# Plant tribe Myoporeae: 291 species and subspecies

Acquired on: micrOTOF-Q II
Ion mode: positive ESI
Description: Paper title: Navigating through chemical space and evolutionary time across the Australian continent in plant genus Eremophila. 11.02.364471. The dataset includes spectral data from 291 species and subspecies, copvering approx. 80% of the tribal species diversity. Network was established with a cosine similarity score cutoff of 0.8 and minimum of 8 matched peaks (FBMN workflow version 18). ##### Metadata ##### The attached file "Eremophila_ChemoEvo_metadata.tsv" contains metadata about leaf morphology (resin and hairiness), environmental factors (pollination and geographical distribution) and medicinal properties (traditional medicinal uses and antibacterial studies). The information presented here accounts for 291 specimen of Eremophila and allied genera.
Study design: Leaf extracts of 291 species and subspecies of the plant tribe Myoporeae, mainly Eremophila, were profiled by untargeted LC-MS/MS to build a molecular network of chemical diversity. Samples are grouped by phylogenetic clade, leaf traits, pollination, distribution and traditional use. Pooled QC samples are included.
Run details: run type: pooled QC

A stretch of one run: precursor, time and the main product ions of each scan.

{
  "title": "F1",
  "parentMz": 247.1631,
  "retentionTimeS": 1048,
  "mz_values": [201.165,145.106,105.071,93.069,81.069,91.054,95.085,131.084,107.087,159.117],
  "intensity_values": [1000,354,333,301,298,273,252,240,232,228]
}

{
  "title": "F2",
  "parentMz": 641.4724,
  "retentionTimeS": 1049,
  "mz_values": [303.233,257.226,179.107,285.222,247.169,193.124,219.139,258.231,304.235,201.163],
  "intensity_values": [1000,972,547,412,292,278,224,191,187,177]
}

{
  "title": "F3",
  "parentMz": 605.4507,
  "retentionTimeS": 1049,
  "mz_values": [257.228,285.225,303.233,201.164,193.123,179.108,247.168,286.222,219.138,267.215],
  "intensity_values": [1000,693,673,511,481,417,310,278,265,252]
}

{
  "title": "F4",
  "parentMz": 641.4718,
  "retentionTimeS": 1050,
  "mz_values": [257.227,303.232,179.108,285.221,193.122,219.138,247.170,304.237,258.230,201.165],
  "intensity_values": [1000,972,411,396,309,235,229,205,167,141]
}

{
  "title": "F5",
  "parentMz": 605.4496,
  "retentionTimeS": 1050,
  "mz_values": [257.225,285.219,303.236,193.123,179.107,201.166,258.227,247.175,191.104,149.059],
  "intensity_values": [1000,663,581,455,439,393,355,295,280,228]
}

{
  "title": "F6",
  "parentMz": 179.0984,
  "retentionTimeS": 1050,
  "mz_values": [105.070,133.101,91.056,79.053,93.068,95.049,77.041,123.043,81.067,69.072],
  "intensity_values": [1000,608,545,248,175,141,126,116,91,90]
}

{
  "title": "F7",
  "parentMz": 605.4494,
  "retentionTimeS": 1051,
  "mz_values": [257.226,303.233,285.220,193.123,179.108,201.166,286.223,207.135,247.173,149.057],
  "intensity_values": [1000,602,563,456,326,290,272,210,198,187]
}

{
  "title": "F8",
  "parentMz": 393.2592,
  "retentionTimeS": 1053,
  "mz_values": [95.086,81.070,107.086,109.101,123.117,121.103,149.133,135.118,147.117,215.178],
  "intensity_values": [1000,792,755,750,692,604,602,598,465,449]
}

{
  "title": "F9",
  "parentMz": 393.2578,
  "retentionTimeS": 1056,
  "mz_values": [95.086,109.101,81.070,135.117,107.086,121.101,149.132,93.070,123.117,133.102],
  "intensity_values": [1000,786,762,759,709,705,582,554,446,403]
}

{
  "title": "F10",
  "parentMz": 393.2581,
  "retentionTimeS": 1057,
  "mz_values": [95.086,81.069,121.101,109.102,149.133,147.116,107.086,123.118,135.117,93.070],
  "intensity_values": [1000,768,651,606,524,500,498,484,420,396]
}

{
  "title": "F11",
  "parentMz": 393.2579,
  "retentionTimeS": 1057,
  "mz_values": [95.086,81.069,109.102,107.085,135.117,121.101,123.117,93.070,133.104,149.133],
  "intensity_values": [1000,827,715,706,643,622,476,437,429,412]
}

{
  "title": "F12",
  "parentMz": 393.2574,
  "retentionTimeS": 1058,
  "mz_values": [95.085,81.070,109.103,121.102,107.086,93.069,147.117,135.118,123.116,149.132],
  "intensity_values": [1000,818,594,530,515,445,436,424,398,388]
}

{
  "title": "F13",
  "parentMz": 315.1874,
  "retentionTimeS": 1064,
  "mz_values": [109.102,81.070,110.108,207.109,67.056,95.098,177.114,65.044,107.129,107.086],
  "intensity_values": [1000,138,124,119,118,82,66,62,60,54]
}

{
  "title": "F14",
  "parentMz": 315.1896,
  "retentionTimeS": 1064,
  "mz_values": [109.101,207.102,67.055,110.105,119.089,231.113,190.095,107.097,143.083,183.112],
  "intensity_values": [1000,186,141,121,92,68,67,55,48,46]
}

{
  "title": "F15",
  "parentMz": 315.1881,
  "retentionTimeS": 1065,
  "mz_values": [109.102,207.102,110.107,67.056,81.071,189.092,107.086,231.101,137.119],
  "intensity_values": [1000,111,108,70,58,52,42,40,32]
}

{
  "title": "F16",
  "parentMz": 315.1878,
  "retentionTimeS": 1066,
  "mz_values": [109.101,67.054,207.102,110.102,189.092,231.098,161.098,81.073,229.121,203.109],
  "intensity_values": [1000,135,111,101,89,53,49,43,37,34]
}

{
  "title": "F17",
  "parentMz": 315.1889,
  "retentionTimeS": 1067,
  "mz_values": [109.101,67.052,207.101,110.103,189.088,81.069,171.079,213.090,69.066],
  "intensity_values": [1000,183,161,93,72,70,45,39,37]
}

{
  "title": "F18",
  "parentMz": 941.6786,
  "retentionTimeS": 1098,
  "mz_values": [471.346,453.335,472.348,454.347,235.169,435.332,425.341,407.332,236.174,436.326],
  "intensity_values": [1000,903,362,359,324,283,244,157,151,111]
}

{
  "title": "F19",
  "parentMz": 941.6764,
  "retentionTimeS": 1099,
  "mz_values": [471.346,453.340,235.171,472.351,435.325,454.339,407.330,425.336,177.162,426.343],
  "intensity_values": [1000,999,462,336,284,279,226,188,115,114]
}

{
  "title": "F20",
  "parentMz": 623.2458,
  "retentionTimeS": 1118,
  "mz_values": [623.249,605.246,606.241,273.228,606.405,517.234,303.228,545.221,473.190,607.254],
  "intensity_values": [1000,397,138,75,74,65,59,57,56,55]
}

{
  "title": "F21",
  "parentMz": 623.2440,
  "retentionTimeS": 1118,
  "mz_values": [623.246,605.247,606.262,545.205,573.232,268.193,303.217,595.249,560.030,604.427],
  "intensity_values": [1000,330,85,67,56,53,47,43,42,42]
}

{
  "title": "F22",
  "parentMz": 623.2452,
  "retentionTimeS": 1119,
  "mz_values": [623.252,605.236,606.242,545.212,546.225,303.234,580.389,364.278,563.219],
  "intensity_values": [1000,358,141,71,62,49,41,39,39]
}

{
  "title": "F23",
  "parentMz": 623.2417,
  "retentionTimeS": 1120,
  "mz_values": [623.247,605.241,606.230,545.216,563.217,573.224,388.278,517.203,314.185,255.233],
  "intensity_values": [1000,259,164,100,49,43,41,39,39,38]
}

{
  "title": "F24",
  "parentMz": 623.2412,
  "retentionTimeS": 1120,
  "mz_values": [623.246,605.240,606.239,545.206,573.270,603.412,193.155,545.427],
  "intensity_values": [1000,369,131,70,46,36,35,34]
}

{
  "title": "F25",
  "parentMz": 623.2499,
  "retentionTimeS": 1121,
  "mz_values": [623.245,605.247,606.239,529.209,545.210,573.214,184.067,257.233,563.230],
  "intensity_values": [1000,303,181,50,48,42,41,41,41]
}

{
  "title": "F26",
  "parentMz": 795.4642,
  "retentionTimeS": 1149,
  "mz_values": [303.232,371.221,304.237,285.224,267.215,321.252,372.240,275.236,179.152,353.208],
  "intensity_values": [1000,269,237,171,98,70,62,60,58,58]
}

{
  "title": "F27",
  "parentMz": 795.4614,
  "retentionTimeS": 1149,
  "mz_values": [303.234,371.223,304.232,285.223,267.208,673.431,321.237,135.113,81.073,335.236],
  "intensity_values": [1000,231,223,137,134,73,65,56,52,46]
}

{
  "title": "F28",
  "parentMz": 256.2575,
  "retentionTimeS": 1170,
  "mz_values": [88.077,102.092,74.060,69.068,71.083,72.082,71.051,130.121,86.056],
  "intensity_values": [1000,852,453,302,222,214,197,188,148]
}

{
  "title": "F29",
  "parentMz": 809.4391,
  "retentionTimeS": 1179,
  "mz_values": [303.233,304.234,285.222,267.208,167.114,111.081,405.228,179.099,301.215,397.708],
  "intensity_values": [1000,312,137,131,66,63,61,60,59,58]
}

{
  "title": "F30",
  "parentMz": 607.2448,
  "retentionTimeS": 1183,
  "mz_values": [547.220,548.245,337.227],
  "intensity_values": [1000,619,275]
}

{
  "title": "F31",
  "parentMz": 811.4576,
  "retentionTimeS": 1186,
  "mz_values": [303.231,304.235,285.223,267.211,137.093,286.223,161.138,125.095,405.243,793.416],
  "intensity_values": [1000,220,198,86,69,58,56,43,40,38]
}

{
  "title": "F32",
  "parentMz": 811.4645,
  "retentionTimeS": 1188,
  "mz_values": [303.234,304.236,285.219,135.120,259.200,179.137,267.219,169.134,132.853],
  "intensity_values": [1000,237,181,56,51,48,47,43,38]
}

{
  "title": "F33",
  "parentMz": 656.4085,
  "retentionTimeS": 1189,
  "mz_values": [303.234,233.155,407.241,285.222,304.232,234.158,267.211,109.098,257.229,215.146],
  "intensity_values": [1000,671,244,236,231,195,156,131,117,112]
}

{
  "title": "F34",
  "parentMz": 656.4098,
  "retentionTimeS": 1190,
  "mz_values": [303.233,233.154,304.237,407.244,187.148,215.141,233.199,105.070,109.100,177.094],
  "intensity_values": [1000,803,292,249,194,160,156,148,139,136]
}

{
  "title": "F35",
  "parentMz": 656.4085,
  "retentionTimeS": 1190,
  "mz_values": [303.232,233.155,407.244,304.238,285.221,234.159,215.148,173.128,267.214,135.116],
  "intensity_values": [1000,970,436,216,215,185,184,132,121,107]
}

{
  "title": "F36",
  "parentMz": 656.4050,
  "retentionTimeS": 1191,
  "mz_values": [303.233,233.155,407.241,304.234,285.222,234.156,267.216,215.148,133.102,177.093],
  "intensity_values": [1000,584,225,177,162,140,123,115,112,83]
}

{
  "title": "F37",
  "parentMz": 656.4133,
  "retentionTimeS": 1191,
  "mz_values": [303.231,233.152,215.146,304.233,407.247,133.101,234.157,177.091,267.209,81.069],
  "intensity_values": [1000,676,218,213,197,131,129,122,114,103]
}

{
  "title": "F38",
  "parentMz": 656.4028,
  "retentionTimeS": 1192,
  "mz_values": [303.234,233.155,304.234,407.242,151.073,267.210,285.220,177.090,215.142,133.102],
  "intensity_values": [1000,562,206,200,108,104,103,102,99,97]
}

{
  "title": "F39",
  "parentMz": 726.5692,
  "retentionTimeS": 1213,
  "mz_values": [726.579,303.227,304.233,301.214,267.240,303.282,285.221,95.085,121.099,698.930],
  "intensity_values": [1000,190,125,106,94,81,77,63,57,57]
}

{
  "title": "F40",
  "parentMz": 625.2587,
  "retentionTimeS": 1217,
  "mz_values": [625.268,538.253,566.255,608.263,565.238,301.224,137.076,566.316,607.288,466.243],
  "intensity_values": [1000,97,74,63,61,54,44,40,38,35]
}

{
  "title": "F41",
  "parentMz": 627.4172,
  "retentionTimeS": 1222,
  "mz_values": [625.264,303.229,203.175,221.145,289.178,221.120,271.168,165.052,301.209,321.240],
  "intensity_values": [1000,842,224,216,195,185,181,133,129,127]
}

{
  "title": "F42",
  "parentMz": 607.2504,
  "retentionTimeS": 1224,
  "mz_values": [607.258,271.181,547.266,249.142],
  "intensity_values": [1000,58,57,53]
}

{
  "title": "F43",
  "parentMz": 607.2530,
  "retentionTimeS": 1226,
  "mz_values": [607.258,547.217,303.238],
  "intensity_values": [1000,80,68]
}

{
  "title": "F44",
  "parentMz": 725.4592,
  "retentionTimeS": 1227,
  "mz_values": [303.234,301.218,285.220,304.238,267.211,268.223,105.122,302.214,133.104,257.223],
  "intensity_values": [1000,306,213,168,143,103,94,93,86,86]
}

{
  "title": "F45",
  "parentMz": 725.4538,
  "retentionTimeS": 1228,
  "mz_values": [303.231,304.237,301.215,285.224,267.209,123.115,302.211,161.141,131.088,133.101],
  "intensity_values": [1000,322,254,147,147,96,85,67,62,59]
}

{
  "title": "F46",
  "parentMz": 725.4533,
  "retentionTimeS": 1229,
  "mz_values": [303.233,304.233,301.216,285.218,267.206,81.068,179.145,305.235,257.233,83.093],
  "intensity_values": [1000,245,215,172,160,113,61,60,55,53]
}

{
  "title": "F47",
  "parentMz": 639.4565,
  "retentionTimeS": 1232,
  "mz_values": [603.438,639.458,604.437,285.219,301.212,273.221,255.208,257.224,302.222,605.452],
  "intensity_values": [1000,552,450,369,367,324,194,180,160,120]
}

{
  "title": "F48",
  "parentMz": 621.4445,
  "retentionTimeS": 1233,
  "mz_values": [603.439,604.439,301.216,285.224,273.226,257.224,255.209,201.164,131.086,187.148],
  "intensity_values": [1000,529,362,359,332,232,223,176,173,94]
}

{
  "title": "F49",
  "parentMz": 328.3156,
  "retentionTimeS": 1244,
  "mz_values": [62.061,85.103,311.293,71.086,310.311,95.087,83.084,109.115,312.290,69.073],
  "intensity_values": [1000,395,363,316,250,170,128,105,100,76]
}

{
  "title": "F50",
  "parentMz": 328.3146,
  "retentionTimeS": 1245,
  "mz_values": [62.060,71.085,85.100,311.295,310.303,95.085,81.069,97.105,67.054,83.085],
  "intensity_values": [1000,378,358,289,289,266,202,186,89,79]
}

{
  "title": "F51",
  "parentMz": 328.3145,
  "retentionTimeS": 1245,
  "mz_values": [62.061,311.298,71.086,95.084,85.103,310.313,109.102,81.069,83.084,312.307],
  "intensity_values": [1000,333,323,291,250,241,156,127,105,103]
}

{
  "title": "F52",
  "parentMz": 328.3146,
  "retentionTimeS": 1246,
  "mz_values": [62.060,71.086,85.101,311.297,95.086,310.306,109.101,81.070,83.086,99.115],
  "intensity_values": [1000,375,289,243,236,193,168,124,85,80]
}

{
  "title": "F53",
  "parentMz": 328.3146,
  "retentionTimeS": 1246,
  "mz_values": [62.061,71.085,85.100,310.307,311.295,95.085,81.070,109.101,83.085,67.053],
  "intensity_values": [1000,364,297,264,233,230,86,86,84,71]
}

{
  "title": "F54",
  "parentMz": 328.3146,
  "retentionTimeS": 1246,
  "mz_values": [62.060,71.086,85.101,311.297,95.086,310.311,109.102,67.055,81.071,83.084],
  "intensity_values": [1000,359,347,344,313,262,159,153,112,105]
}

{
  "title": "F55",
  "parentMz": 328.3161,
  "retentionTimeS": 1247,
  "mz_values": [62.061,71.085,85.102,310.316,311.301,95.086,81.072,67.053,109.102,97.102],
  "intensity_values": [1000,346,290,275,271,268,183,107,91,87]
}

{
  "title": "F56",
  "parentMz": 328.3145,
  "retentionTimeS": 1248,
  "mz_values": [62.061,71.085,85.100,310.311,311.295,95.085,81.069,97.102,109.101,67.055],
  "intensity_values": [1000,576,388,352,288,228,137,132,114,108]
}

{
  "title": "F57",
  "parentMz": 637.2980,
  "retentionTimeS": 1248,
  "mz_values": [637.304,581.238,582.240,525.174,583.315,299.205,337.027,582.486,329.252,256.212],
  "intensity_values": [1000,565,222,91,78,76,58,57,56,53]
}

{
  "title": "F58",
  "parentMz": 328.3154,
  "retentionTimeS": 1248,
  "mz_values": [62.060,71.084,311.295,85.102,310.311,95.086,81.071,109.101,97.101,83.085],
  "intensity_values": [1000,444,366,296,294,274,127,112,99,96]
}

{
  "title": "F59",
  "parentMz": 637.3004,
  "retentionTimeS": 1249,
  "mz_values": [637.308,581.242,582.246,525.178,583.292,583.251,393.077,163.073,283.241,613.752],
  "intensity_values": [1000,694,256,117,97,68,59,56,56,46]
}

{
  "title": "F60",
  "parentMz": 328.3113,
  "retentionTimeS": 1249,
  "mz_values": [62.060,71.085,310.304,95.086,85.100,311.299,81.067,97.104,67.054,109.100],
  "intensity_values": [1000,412,379,342,271,248,149,114,93,70]
}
